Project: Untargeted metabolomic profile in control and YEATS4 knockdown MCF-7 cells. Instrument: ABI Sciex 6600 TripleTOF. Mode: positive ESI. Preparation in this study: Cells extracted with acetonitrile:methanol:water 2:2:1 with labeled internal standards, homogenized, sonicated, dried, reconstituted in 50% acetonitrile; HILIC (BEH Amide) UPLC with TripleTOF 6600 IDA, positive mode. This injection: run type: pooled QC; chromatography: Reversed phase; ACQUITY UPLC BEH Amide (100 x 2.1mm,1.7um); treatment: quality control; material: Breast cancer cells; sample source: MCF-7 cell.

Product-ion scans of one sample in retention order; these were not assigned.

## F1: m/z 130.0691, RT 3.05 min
41.040 5
42.034 4
44.051 5
46.919 4
48.904 4
50.016 5
51.027 5
53.042 5
54.945 4
56.052 10
57.034 5
58.032 4
59.065 4
62.932 4
63.071 4
63.947 4
66.010 4
66.995 4
69.018 4
70.068 15
72.057 5
75.029 4
77.040 63
78.046 4
82.981 5
84.046 10
86.100 5
87.009 4
99.007 4
100.935 4
101.086 4
102.049 10
103.055 54
105.049 10
128.051 15
130.072 100

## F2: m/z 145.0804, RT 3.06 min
42.035 4
43.021 4
44.015 4
45.052 4
45.968 4
46.933 4
53.010 4
54.034 5
54.986 20
55.958 4
57.077 4
59.065 4
62.929 15
65.044 4
67.046 4
71.956 10
77.040 5
81.048 5
84.998 5
88.996 5
91.060 63
97.082 5
98.040 4
98.982 10
101.039 4
103.949 4
107.886 4
109.076 4
110.853 4
111.145 4
112.888 4
114.134 4
117.057 10
118.069 100
128.053 15
145.077 20

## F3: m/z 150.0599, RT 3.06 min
40.027 21
41.038 25
44.049 50
45.036 50
45.992 21
51.025 25
53.040 25
56.054 25
58.993 25
61.013 50
65.042 100
66.042 50
66.933 50
67.054 100
70.071 25
77.041 75
79.057 25
87.010 50
88.082 25
92.052 25
93.061 50
94.067 100
94.934 21
95.060 25
104.055 50
105.045 21
106.066 50
106.869 21
107.074 21
108.046 21
109.002 25
111.992 21
114.137 21
119.012 21
120.885 21
122.065 50

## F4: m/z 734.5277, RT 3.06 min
152.060 4
166.077 5
184.079 14
185.085 3
549.508 100

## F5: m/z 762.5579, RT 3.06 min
184.081 4
575.528 43
576.523 5
577.546 100
760.609 9

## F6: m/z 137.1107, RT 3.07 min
41.956 7
47.012 7
52.005 7
54.000 7
55.030 23
63.095 7
65.015 15
66.050 7
67.032 15
68.022 8
69.036 7
70.064 7
70.930 7
77.047 8
77.968 7
80.056 7
82.045 23
83.027 7
85.095 7
87.095 8
87.990 7
90.051 7
92.031 15
93.034 8
94.068 30
97.999 8
104.956 7
105.889 7
108.904 7
110.039 100
112.015 7
112.915 7
114.156 7
119.039 65
120.044 38
122.062 8

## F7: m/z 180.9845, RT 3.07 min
54.986 10
71.954 4
98.978 100

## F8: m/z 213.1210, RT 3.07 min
54.987 5
98.979 100
196.099 9
197.104 16

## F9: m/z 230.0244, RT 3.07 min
71.089 25
72.965 25
82.971 25
84.077 25
85.065 25
94.034 25
96.999 50
97.990 25
107.093 25
112.901 25
124.009 100
128.836 25
140.861 25
142.960 25
143.938 21
144.176 21
145.116 21
147.054 21
147.960 21
149.103 21
151.922 25
154.930 25
155.830 21
156.139 21
158.040 21
158.827 21
159.084 21
159.852 21
161.193 21
162.124 21
168.039 21
169.859 21
187.039 21
188.898 21
198.989 25
213.046 25

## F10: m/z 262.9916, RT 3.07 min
45.073 14
46.942 14
57.911 14
71.953 27
76.024 14
98.979 100
100.074 14
101.008 14
104.996 54
115.023 14
116.055 14
116.992 14
149.087 27
161.106 14
173.061 14
175.013 12
175.837 12
176.005 12
178.075 27
179.033 12
183.782 12
185.913 12
187.045 12
187.888 12
189.032 27
190.071 12
192.068 12
193.174 12
199.108 27
200.108 14
200.218 27
212.108 14
232.084 41
233.108 14
235.097 14
245.096 27

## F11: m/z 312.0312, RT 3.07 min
45.035 5
97.001 10
98.980 5
120.899 5
124.012 100
136.064 20
137.066 10
138.022 5
138.971 5
142.021 5
168.968 10
180.099 10
184.020 10
186.033 77
201.906 4
202.823 4
204.108 4
205.943 4
206.107 4
206.911 5
208.018 5
208.815 4
209.850 4
219.093 4
222.216 4
222.826 5
224.009 5
228.879 4
230.024 5
230.835 4
232.103 4
233.044 4
252.007 10
268.043 5
293.988 5
307.130 5

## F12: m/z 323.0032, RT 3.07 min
49.920 13
92.908 13
98.980 40
104.993 13
124.011 13
136.906 13
176.046 13
186.039 13
211.781 11
212.032 11
214.151 11
215.049 11
216.924 11
218.276 11
220.969 11
223.103 11
224.103 11
229.115 11
229.786 11
231.189 11
234.060 11
234.841 11
235.975 11
237.985 11
239.759 11
239.955 11
240.731 11
240.995 100
242.859 11
246.136 13
259.000 40
282.200 13
288.129 13
292.191 13
293.343 13
312.336 13

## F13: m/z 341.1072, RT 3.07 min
46.065 50
98.985 25
101.059 25
124.073 25
157.015 25
165.038 25
166.094 50
167.090 50
192.048 50
197.854 50
214.967 75
222.061 50
222.872 21
223.149 21
224.967 21
226.094 21
227.255 21
228.091 25
229.045 21
232.285 21
232.964 25
235.017 21
238.918 21
240.127 21
241.997 21
243.019 25
245.215 21
249.761 21
252.002 21
256.182 25
256.975 100
258.984 50
264.070 50
269.044 25
269.194 25
341.111 50

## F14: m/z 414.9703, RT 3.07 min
41.070 12
60.060 10
66.091 10
66.984 10
73.052 12
83.082 12
86.099 23
136.070 23
166.163 12
167.097 12
186.031 23
199.947 12
214.965 12
221.785 12
225.089 12
246.846 23
256.973 100
268.736 12
274.973 12
294.953 12
308.972 10
310.110 12
310.687 10
312.023 10
312.952 10
314.005 10
314.680 10
314.954 10
315.893 10
319.005 10
320.133 10
320.365 10
336.828 12
341.113 12
341.910 12
369.908 12

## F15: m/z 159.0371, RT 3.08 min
40.964 12
41.917 12
43.025 12
44.929 12
45.035 12
49.052 14
49.923 14
52.014 12
53.997 12
54.989 41
56.967 12
58.993 12
62.068 12
65.027 12
67.055 12
68.039 12
71.954 14
76.932 28
95.060 12
97.048 12
98.979 100
99.978 12
100.976 12
102.904 12
103.062 12
114.884 12
115.057 14
117.071 12
122.071 12
122.860 12
127.053 12
129.042 12
129.149 12
129.901 12
131.070 14
142.068 14

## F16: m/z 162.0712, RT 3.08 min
40.923 11
42.033 11
42.910 11
43.021 11
44.979 11
47.945 11
49.957 11
50.919 11
53.026 11
56.055 11
56.923 11
57.038 11
58.069 13
58.993 11
62.927 13
73.005 13
80.053 26
81.048 13
85.032 13
88.025 13
98.992 11
100.993 13
103.035 11
107.063 39
107.902 13
108.046 26
111.057 11
116.056 13
117.051 26
118.019 11
121.052 11
133.064 13
134.074 100
135.056 13
145.040 13
162.074 26

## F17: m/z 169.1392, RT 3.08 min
41.040 6
42.033 6
43.033 6
44.041 6
44.978 6
47.038 6
57.068 14
68.050 7
70.049 7
74.935 14
78.036 7
79.041 7
81.046 7
94.071 7
95.070 21
96.048 100
98.054 21
109.080 14
110.101 6
111.057 6
112.040 6
113.850 6
114.033 6
115.056 6
116.978 6
123.066 7
124.072 7
126.058 6
129.154 6
131.136 6
134.078 7
135.004 6
141.151 6
151.066 14
152.083 7
169.141 7

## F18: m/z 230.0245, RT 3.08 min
59.062 14
71.090 14
77.037 14
84.082 28
96.992 14
97.996 28
98.980 14
106.972 14
124.009 100
140.053 14
142.014 14
142.960 12
143.927 12
144.046 12
147.926 12
148.121 12
149.089 12
149.857 12
150.014 12
152.116 12
153.854 12
154.940 12
157.066 12
159.118 12
164.794 12
166.168 12
169.910 12
171.062 12
174.194 12
175.854 12
176.078 14
177.103 12
186.027 14
193.821 12
194.122 12
198.078 12

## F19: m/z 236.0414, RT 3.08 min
57.071 100
84.048 100
93.077 50
94.864 50
98.979 50
100.981 50
119.061 50
123.077 50
124.008 50
132.857 100
136.061 50
148.123 100
155.201 43
156.008 43
158.059 43
160.110 50
160.961 43
161.181 43
162.074 43
164.203 43
165.855 43
165.996 43
168.090 43
172.036 43
174.105 43
177.148 50
179.827 43
180.161 43
181.153 43
183.900 43
185.141 43
187.197 43
190.139 50
190.796 43
211.809 50
228.853 50

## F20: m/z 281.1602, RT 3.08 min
57.073 10
80.947 10
86.103 20
89.061 20
121.033 10
122.065 10
133.150 10
134.070 20
136.069 29
144.815 10
148.049 10
149.024 29
150.036 10
151.031 39
152.078 100
154.088 10
158.983 10
162.088 10
163.099 10
168.070 10
169.017 8
169.196 8
171.202 20
173.105 10
175.015 10
198.983 20
202.039 10
217.094 10
218.050 10
219.151 20
236.212 10
249.004 10
249.998 10
263.078 10
263.205 10
275.109 10

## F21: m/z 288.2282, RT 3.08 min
57.072 4
60.081 4
85.032 100
98.986 4
109.082 4
124.006 14
127.115 4
133.170 4
135.100 4
136.067 4
138.030 4
144.114 4
145.126 4
152.067 4
178.971 3
181.973 3
186.037 7
186.999 4
188.209 3
188.817 3
189.953 3
191.869 3
194.932 3
197.057 3
198.983 7
200.029 3
200.809 3
201.048 3
202.183 3
203.204 3
204.104 3
205.009 3
229.158 4
253.090 4
264.943 4
268.271 4

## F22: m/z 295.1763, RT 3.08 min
88.957 14
90.986 14
110.967 14
119.016 14
120.080 14
132.103 14
135.915 14
136.077 100
149.027 29
156.083 14
157.080 14
158.066 14
162.088 14
166.199 14
167.992 14
178.883 14
185.082 12
185.185 12
185.987 14
186.881 12
188.978 12
192.779 14
199.090 14
201.916 12
202.933 12
205.035 14
205.927 12
208.014 12
208.168 12
208.832 12
221.948 14
223.063 14
230.890 14
231.177 14
237.047 14
261.050 14

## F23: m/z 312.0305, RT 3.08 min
56.966 5
97.996 5
121.104 5
124.011 100
136.069 11
142.026 5
168.966 5
180.099 5
186.033 61
230.024 5
252.011 5
268.036 5

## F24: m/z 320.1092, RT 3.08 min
124.011 13
136.065 7
138.023 7
158.832 7
174.047 26
185.162 7
186.037 20
188.065 100
188.883 7
191.052 6
192.017 6
192.838 6
193.025 6
193.883 7
194.134 6
206.998 6
207.781 6
207.990 6
213.094 6
213.783 6
214.014 6
214.166 6
216.147 6
216.980 6
217.851 6
218.972 7
221.939 6
229.948 6
231.979 6
233.959 6
234.249 6
234.770 7
260.966 7
283.820 7
312.378 7
320.113 7

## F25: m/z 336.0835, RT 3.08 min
43.977 100
57.085 50
106.060 50
107.925 50
127.051 50
150.095 50
165.045 50
185.009 50
186.033 50
188.057 100
192.910 100
217.927 43
218.272 43
218.798 43
218.947 43
219.176 43
219.942 43
222.847 43
223.162 43
226.946 43
230.150 43
232.161 43
233.830 43
234.023 43
234.925 43
236.984 50
240.731 43
250.185 43
253.050 43
253.900 43
255.084 43
257.728 43
259.174 43
262.970 43
263.146 43
314.139 50

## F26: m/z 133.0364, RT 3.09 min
40.011 86
43.069 86
44.982 86
45.992 86
48.059 100
49.002 86
52.020 86
52.939 86
53.039 86
54.920 86
58.025 100
59.054 86
61.013 86
63.032 86
70.065 100
74.933 100
77.042 86
79.053 86
81.117 86
82.955 86
83.899 86
84.879 86
100.904 86
101.921 86
102.063 86
105.082 86
109.853 86
112.933 86
113.101 86
113.983 86
115.059 86
117.927 86
118.055 86
121.894 86
122.894 86
125.921 86

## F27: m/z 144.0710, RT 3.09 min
40.059 4
42.038 4
43.018 28
43.958 4
45.065 4
56.050 4
57.035 8
57.962 4
58.981 12
60.953 4
61.964 4
66.097 4
68.050 69
68.983 4
69.933 4
70.070 4
71.061 4
72.048 4
73.023 4
74.027 8
75.946 8
77.041 4
80.017 4
82.025 4
84.880 4
85.105 4
85.946 4
88.005 4
97.080 4
98.062 100
100.119 4
102.126 4
102.971 16
104.924 4
107.845 4
112.007 4

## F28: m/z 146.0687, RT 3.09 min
40.948 29
43.019 100
43.982 29
44.975 33
52.009 29
54.930 29
55.055 33
57.003 29
57.988 29
58.979 33
61.011 100
64.029 29
65.039 29
67.097 29
70.068 29
72.082 29
77.036 29
77.963 29
79.933 29
82.048 33
82.931 33
84.087 29
86.061 33
87.047 100
90.047 33
90.897 29
91.058 33
92.970 33
96.044 29
98.062 29
99.067 29
102.994 29
104.052 29
118.072 33
119.073 67
129.031 33

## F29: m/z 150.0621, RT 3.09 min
40.028 12
41.040 28
42.035 28
43.930 12
44.051 28
44.978 14
46.029 12
49.012 12
50.014 12
50.993 14
53.039 28
55.022 14
56.049 93
58.996 28
59.980 14
61.014 55
65.043 28
66.046 14
67.056 69
68.052 28
70.071 28
74.030 14
77.036 28
78.038 14
79.062 14
81.037 14
87.006 42
88.988 14
93.062 12
94.065 100
95.025 14
100.867 12
104.036 14
115.871 14
122.065 28
145.143 14

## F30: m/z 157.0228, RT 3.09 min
44.939 6
45.054 6
45.939 6
46.046 6
48.019 6
54.986 20
55.961 6
56.971 7
58.942 6
60.997 7
65.040 6
68.050 6
69.070 6
70.070 6
71.049 6
71.953 27
74.933 100
82.054 7
95.029 7
98.979 88
103.059 7
108.024 6
109.909 6
110.088 7
110.899 6
111.073 7
112.055 7
112.870 6
112.998 6
117.991 6
121.036 6
123.051 6
124.095 6
125.919 6
130.071 20
155.068 7
